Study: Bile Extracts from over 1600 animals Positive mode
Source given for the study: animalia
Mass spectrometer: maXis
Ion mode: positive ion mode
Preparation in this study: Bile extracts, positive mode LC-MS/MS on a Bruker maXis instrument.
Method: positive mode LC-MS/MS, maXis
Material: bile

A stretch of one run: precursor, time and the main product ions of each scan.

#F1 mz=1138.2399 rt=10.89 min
146.966;6
146.984;23
184.075;100
185.078;6
186.085;6
299.066;8
355.062;5
356.070;5
415.047;8
430.081;5
597.498;7
598.490;6
696.437;7
721.444;10
721.478;16
722.491;6
732.572;8
733.566;8
754.502;8
754.546;11
758.546;13
758.593;21
759.589;10
760.555;7
780.460;10
780.561;24
781.543;17
1138.240;73

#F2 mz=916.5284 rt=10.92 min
146.955;7
146.986;68
164.993;8
184.074;11
465.238;5
575.490;12
576.498;4
597.393;8
597.481;54
598.483;17
599.490;5
721.489;40
721.572;5
722.407;5
722.487;19
723.482;8
724.510;5
780.326;5
780.376;5
780.438;7
780.551;100
781.401;5
781.556;49
782.560;18
848.534;5
913.188;17
914.092;5
914.201;16

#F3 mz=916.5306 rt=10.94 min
123.110;6
146.983;79
147.990;6
184.077;6
441.209;5
574.468;5
575.507;33
577.509;4
595.479;4
597.367;8
597.487;49
598.487;14
599.480;8
719.433;4
720.469;6
721.466;48
722.444;17
723.492;6
779.541;5
780.354;5
780.548;100
781.551;38
782.554;7
913.161;7
913.211;6
914.078;6
914.144;6
914.208;18

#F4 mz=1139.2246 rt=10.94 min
146.982;10
151.030;5
184.077;100
185.070;5
226.016;4
239.092;5
356.071;9
525.306;5
597.457;7
598.486;5
721.501;6
732.572;9
733.547;7
734.566;5
754.541;14
755.537;9
758.560;14
759.534;7
760.584;6
766.577;5
780.430;6
780.555;27
781.370;5
781.537;14
782.590;5
804.541;5
1137.107;10
1137.239;56

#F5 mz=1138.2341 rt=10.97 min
146.983;9
184.075;100
185.071;12
239.088;4
355.072;4
371.103;7
447.105;4
597.507;6
695.438;5
695.472;8
721.480;8
722.485;10
732.532;10
733.584;6
754.540;13
755.533;7
758.565;20
759.576;11
780.555;17
781.550;13

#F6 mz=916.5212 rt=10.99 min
146.982;48
164.998;4
184.077;7
524.282;4
575.475;5
575.511;13
576.472;12
576.518;4
597.486;30
598.492;31
599.483;7
721.482;29
722.436;9
722.483;15
723.482;10
778.533;7
780.387;8
780.440;12
780.549;100
781.477;15
781.560;38
782.544;8
782.580;10
913.157;8
913.204;6
914.142;9
914.210;10

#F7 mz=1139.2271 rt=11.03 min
146.987;11
184.043;6
184.074;100
185.071;14
186.077;8
198.097;5
359.010;5
493.057;4
571.481;4
575.446;5
597.480;5
721.427;5
721.479;6
722.480;4
732.556;9
733.545;5
744.562;5
754.538;12
756.538;5
758.569;15
759.554;6
760.586;6
780.540;20
781.554;13
1137.059;7
1137.234;34
1139.234;55

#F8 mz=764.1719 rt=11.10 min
146.983;4
184.073;100
185.077;28
186.077;18
764.174;17

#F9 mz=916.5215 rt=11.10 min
146.982;60
147.990;5
164.993;9
184.076;6
193.166;5
303.048;5
355.072;5
441.256;4
465.234;7
575.503;25
576.489;6
576.524;8
577.502;5
597.383;6
597.471;55
598.404;7
598.493;25
721.373;8
721.475;58
722.468;21
778.513;10
780.552;100
781.555;61
782.550;16
848.531;5
913.194;6
914.155;8
914.193;15

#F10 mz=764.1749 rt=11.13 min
184.073;100
185.076;27
186.078;13
764.175;17

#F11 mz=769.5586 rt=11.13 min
146.983;11
184.073;100
185.074;5
597.483;7
721.478;9
758.569;13
759.564;6
766.175;7
767.167;5

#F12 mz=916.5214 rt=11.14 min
146.983;79
184.074;4
465.228;6
575.507;17
576.445;6
576.479;5
597.478;33
598.478;21
599.427;4
599.495;7
721.248;4
721.318;4
721.475;47
722.364;5
722.478;27
723.485;9
769.490;5
780.379;6
780.435;8
780.547;100
781.362;6
781.478;10
781.551;57
782.540;6
913.144;7
913.183;9
914.174;8

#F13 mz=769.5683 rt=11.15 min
146.984;11
184.075;100
185.077;7
597.488;8
721.485;7
758.570;10
759.583;6
766.180;8
767.184;5

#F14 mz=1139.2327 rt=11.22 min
167.079;5
184.051;16
184.074;100
185.071;12
186.077;5
225.046;6
239.093;8
282.040;4
299.060;6
571.465;7
575.496;6
597.485;4
696.476;7
721.477;9
732.574;5
733.544;7
754.536;9
755.540;5
758.562;18
759.544;5
760.577;6
780.466;6
780.551;19
781.559;12
831.597;5
1137.189;15
1137.234;15
1139.244;29

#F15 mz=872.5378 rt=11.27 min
146.958;11
146.986;54
184.068;14
298.160;30
313.270;7
441.215;11
489.236;8
597.463;9
599.511;14
621.351;11
621.489;88
622.400;8
622.490;26
623.478;13
721.497;8
745.362;9
745.464;54
746.345;7
746.432;7
746.487;32
747.481;8
747.524;9
804.466;27
804.556;100
805.552;32
806.555;27
807.589;7
808.570;7

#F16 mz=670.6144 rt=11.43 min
312.286;2
670.613;100

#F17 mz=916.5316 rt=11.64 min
146.983;56
165.000;7
184.076;5
575.495;9
576.517;6
597.473;30
598.492;15
599.474;7
720.460;4
721.411;11
721.475;37
722.468;15
723.473;6
780.413;8
780.554;100
781.562;42
782.514;5
782.556;9

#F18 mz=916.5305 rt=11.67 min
146.985;69
164.997;10
184.077;6
239.237;5
575.424;5
575.497;19
576.509;8
597.389;5
597.487;43
598.483;22
599.495;5
721.320;5
721.374;5
721.475;39
722.373;7
722.418;8
722.487;24
723.482;7
780.553;100
781.455;8
781.551;54
782.532;7
782.572;11

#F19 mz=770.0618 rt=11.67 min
146.984;12
184.075;100
185.077;7
597.479;6
721.476;7
722.486;5
758.558;11
759.578;5

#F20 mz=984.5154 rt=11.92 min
146.983;33
164.997;7
221.091;6
223.069;14
224.059;10
225.041;7
228.040;6
239.094;17
240.102;10
299.072;7
356.071;7
419.002;6
475.005;9
491.783;6
575.512;7
597.437;12
597.483;42
598.503;8
721.381;10
721.488;36
722.469;11
724.431;6
780.552;100
781.420;7
781.555;57
782.481;7
782.552;19
783.606;7

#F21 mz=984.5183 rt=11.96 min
146.954;5
146.985;18
168.064;5
223.059;11
237.091;7
239.097;14
359.037;6
465.233;11
478.971;5
549.035;5
575.510;10
597.473;13
598.477;10
714.115;6
721.407;12
721.483;29
722.335;6
722.489;23
757.491;5
776.685;5
780.405;13
780.551;100
781.426;9
781.549;45
782.568;25
784.525;6
848.534;7
849.537;8

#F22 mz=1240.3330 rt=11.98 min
721.484;10
722.491;6
780.554;100
781.453;6
781.549;42
782.462;6
782.567;16
783.504;4
804.435;5
804.545;49
805.556;16
806.560;7
808.595;6
830.551;6
848.540;21
849.491;4
849.567;6
872.535;4
873.500;4
873.567;6
874.551;5

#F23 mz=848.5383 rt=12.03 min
146.983;78
465.236;5
575.426;4
575.500;22
576.505;10
597.480;59
598.485;22
599.496;4
721.475;62
722.480;22
723.468;5
780.549;100
781.555;44
782.565;12

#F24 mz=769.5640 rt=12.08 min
146.985;10
184.074;100
185.079;5
597.479;6
721.478;10
758.565;12
759.575;5

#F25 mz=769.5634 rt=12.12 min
146.983;7
184.074;100
185.079;6
597.482;6
721.477;9
722.483;4
758.572;15
759.570;8

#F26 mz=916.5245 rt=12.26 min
146.983;35
575.499;12
576.500;6
597.481;30
598.484;13
721.474;42
722.480;18
723.484;4
780.546;100
781.549;46
782.555;14

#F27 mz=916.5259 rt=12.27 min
146.983;40
575.497;11
576.501;5
597.482;36
598.488;16
721.476;43
722.481;19
723.487;5
780.549;100
781.552;49
782.558;14

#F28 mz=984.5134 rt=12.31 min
146.983;18
226.954;5
575.491;5
597.483;23
598.492;6
721.472;28
722.475;14
778.524;5
780.402;5
780.549;100
781.552;42
782.550;12
848.550;5

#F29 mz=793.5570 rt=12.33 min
146.983;42
164.996;5
184.074;100
185.079;5
478.326;5
502.329;5
575.496;7
597.482;29
598.484;11
599.487;5
621.481;20
622.488;9
623.501;10
721.474;37
722.473;14
723.466;5
733.479;5
737.474;4
745.474;22
746.446;6
746.484;9
747.484;12
748.476;5
758.564;8
759.554;4
780.547;70
781.546;31
782.562;12

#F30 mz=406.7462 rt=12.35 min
125.002;18
155.003;5
163.017;48
169.019;6
170.997;5
174.990;10
181.026;10
184.075;42
185.011;8
187.011;6
189.007;19
191.004;10
199.028;6
203.025;14
225.046;8
227.034;5
239.055;9
255.062;5
283.110;5
331.137;5
333.152;22
334.166;14
335.165;100
336.168;19
337.171;12
347.187;5
351.159;14
353.182;13

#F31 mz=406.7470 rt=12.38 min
125.002;23
163.018;38
174.993;17
181.029;15
183.029;6
184.076;41
189.007;20
191.005;13
199.027;7
203.019;13
205.020;7
209.007;6
225.042;11
229.039;7
239.061;7
255.069;12
258.005;7
327.162;10
331.138;10
333.152;25
334.166;22
335.165;100
336.166;21
337.159;12
347.187;7
351.161;19
352.172;8
353.178;15

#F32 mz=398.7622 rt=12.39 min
125.001;7
163.018;11
184.077;8
313.206;5
319.194;20
331.215;9
337.204;100
338.206;22
339.209;5
355.213;14

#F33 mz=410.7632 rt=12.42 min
125.004;13
142.986;5
163.020;51
174.992;9
176.988;9
181.029;24
184.019;6
184.075;39
185.010;9
189.009;11
191.001;9
199.025;6
201.010;6
205.015;6
216.984;7
239.243;7
258.000;6
319.192;14
321.218;14
337.205;67
338.144;6
338.200;9
339.219;28
343.193;100
344.198;19
357.228;9
361.200;39
362.207;9

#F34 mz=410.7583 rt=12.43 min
125.001;15
163.016;27
171.033;5
176.989;5
178.981;4
181.028;13
184.075;22
189.010;9
191.002;11
199.016;5
203.025;5
205.016;4
216.980;5
227.040;4
319.183;6
321.220;8
322.230;5
335.170;6
337.206;61
338.201;9
339.161;5
339.222;13
340.222;6
343.192;100
344.200;16
355.213;7
361.203;34
362.207;8

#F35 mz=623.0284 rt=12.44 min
269.941;5
287.944;9
289.940;10
290.927;7
291.934;6
292.911;5
311.946;5
331.951;12
333.948;6
351.961;9
352.939;5
353.950;5
373.959;5
391.974;6
393.971;24
411.978;7
413.970;12
414.951;5
415.977;17
455.984;21
457.979;8
475.993;27
477.986;39
539.909;9
540.007;97
541.007;12
558.016;41
623.033;100

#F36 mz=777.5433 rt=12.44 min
146.984;64
164.995;4
184.075;48
465.230;4
478.329;14
502.328;17
503.328;8
575.504;30
576.507;9
595.462;4
597.484;73
598.489;22
719.471;5
721.478;100
722.483;31
777.543;5

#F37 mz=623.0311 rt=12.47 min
125.995;5
274.941;5
287.943;6
289.950;7
290.931;6
331.952;12
333.951;7
351.960;10
353.957;6
393.969;23
413.976;15
415.972;16
455.990;22
457.983;6
475.992;18
476.996;4
477.991;36
478.991;5
540.006;100
541.013;9
558.016;33
559.021;7
623.033;87

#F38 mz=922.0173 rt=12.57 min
226.119;3
301.129;5
302.144;5
343.200;7
359.049;4
622.026;7
694.168;4
749.678;3
789.973;4
844.371;4
922.016;100

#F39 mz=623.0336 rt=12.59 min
125.997;4
269.941;7
287.944;4
289.944;7
290.926;5
311.948;5
331.955;15
333.948;6
351.958;10
353.954;5
371.972;4
373.960;5
391.975;5
393.972;26
395.965;6
413.979;20
415.972;13
455.991;21
457.986;7
475.995;25
477.990;49
478.984;6
540.004;100
541.005;14
558.016;34
559.014;5
623.034;93

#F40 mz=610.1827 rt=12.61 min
167.057;40
169.047;8
223.066;12
225.047;37
227.033;14
239.097;65
240.095;21
285.011;45
286.011;17
287.002;8
299.020;14
299.064;100
300.062;36
301.055;11
303.026;16
344.978;28
355.068;79
355.116;8
356.068;31
357.020;12
357.068;17
358.064;8
373.082;22
400.989;8
415.046;11
416.043;9
418.995;27
419.989;13

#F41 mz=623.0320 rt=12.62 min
125.995;4
267.938;4
269.934;5
287.944;4
289.942;7
290.928;5
291.940;5
292.927;4
329.957;5
331.957;12
351.961;10
353.957;5
393.969;24
395.970;5
413.978;15
415.976;13
455.987;22
457.987;8
475.995;25
477.990;44
478.984;5
540.007;100
541.010;12
558.014;39
559.022;4
623.033;90

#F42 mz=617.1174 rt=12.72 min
123.019;39
204.133;36
223.077;77
227.022;41
298.999;41
299.053;100
300.064;46
301.059;49
302.063;65
307.954;39
311.951;52
335.171;39
344.985;47
348.924;37
351.969;50
357.062;66
371.977;42
393.961;51
420.820;42
420.984;38
421.974;61
455.986;39
461.842;41
468.778;36
477.990;39
540.002;96
557.954;78
558.037;80

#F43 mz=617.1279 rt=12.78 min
149.046;17
167.994;20
187.938;24
225.036;41
226.043;22
227.032;24
285.009;20
299.047;19
300.037;18
300.063;28
301.052;29
302.072;22
308.820;17
331.937;28
347.932;17
352.914;32
355.066;22
356.069;19
358.056;18
393.971;34
413.978;33
415.968;30
416.958;19
455.980;36
475.987;31
477.983;48
539.999;100
558.026;25

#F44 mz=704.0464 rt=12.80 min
184.076;15
185.082;5
237.078;14
238.080;6
264.169;6
299.061;7
301.052;7
373.082;5
419.987;6
455.184;5
498.832;5
518.921;5
538.865;6
602.020;9
622.036;8
644.014;100
645.028;15

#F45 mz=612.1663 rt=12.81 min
149.045;11
167.056;45
221.089;12
223.065;34
224.058;13
225.045;31
239.091;56
240.096;13
281.053;12
285.003;34
286.015;17
287.005;8
297.083;7
299.061;100
300.058;25
301.058;15
302.996;9
303.021;24
304.023;7
344.986;14
354.996;10
355.067;73
356.068;35
357.072;23
373.080;13
415.050;7
418.993;40
420.981;8

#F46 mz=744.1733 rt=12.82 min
149.050;20
167.058;76
168.057;16
169.050;9
225.046;35
226.051;11
239.093;56
240.095;11
281.049;8
299.059;100
300.062;23
301.054;16
341.023;11
344.961;12
344.988;10
355.062;27
356.071;17
359.034;24
361.022;11
415.030;21
416.036;11
418.994;33
419.992;9
461.962;9
478.964;21
489.027;10
534.975;13
622.031;14

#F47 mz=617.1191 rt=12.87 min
151.046;15
169.058;20
223.057;27
225.040;33
226.031;18
248.955;16
270.946;16
287.012;15
299.030;18
299.066;38
300.028;18
300.054;36
301.068;19
304.061;20
304.999;19
329.963;20
333.873;17
350.936;17
351.956;24
356.068;27
357.075;28
413.973;22
414.958;18
476.008;19
477.937;15
540.006;100
558.022;54
617.121;43

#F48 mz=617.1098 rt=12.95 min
168.005;31
223.070;68
224.070;34
225.019;35
225.060;42
226.020;32
283.041;33
290.887;30
290.923;32
299.069;70
300.059;86
300.942;29
301.024;35
301.066;59
331.961;38
356.071;28
357.042;49
357.070;47
391.932;30
393.944;32
393.979;46
413.979;50
477.994;96
539.936;33
539.996;100
557.967;36
558.022;77
617.109;38

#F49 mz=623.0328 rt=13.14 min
204.973;5
269.934;4
287.949;5
289.943;6
290.930;5
291.941;5
311.952;4
329.959;5
331.954;13
351.959;8
353.955;5
373.964;5
393.968;24
395.965;5
413.976;16
415.973;14
455.988;16
457.985;5
475.992;24
477.989;35
478.988;5
540.006;100
541.011;11
558.017;29
559.019;4
623.033;90

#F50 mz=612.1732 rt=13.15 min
149.052;8
167.059;30
168.058;21
169.052;10
221.088;8
223.067;58
225.038;26
226.049;7
239.093;27
266.988;9
284.949;8
285.012;22
297.065;9
297.091;8
299.062;100
300.064;28
302.065;9
303.019;12
306.013;8
355.066;57
356.074;34
357.077;16
373.082;9
400.982;10
418.987;14
419.991;10
420.986;11
429.095;9

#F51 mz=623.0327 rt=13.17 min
245.938;4
269.937;6
274.935;4
287.949;6
289.940;8
290.929;4
291.937;5
311.945;5
329.962;5
331.954;14
351.961;11
352.943;5
353.955;5
373.964;4
393.970;27
395.969;5
413.974;16
415.973;14
455.986;21
457.985;6
475.993;26
477.991;41
478.990;6
540.006;100
541.005;11
558.018;37
623.031;98
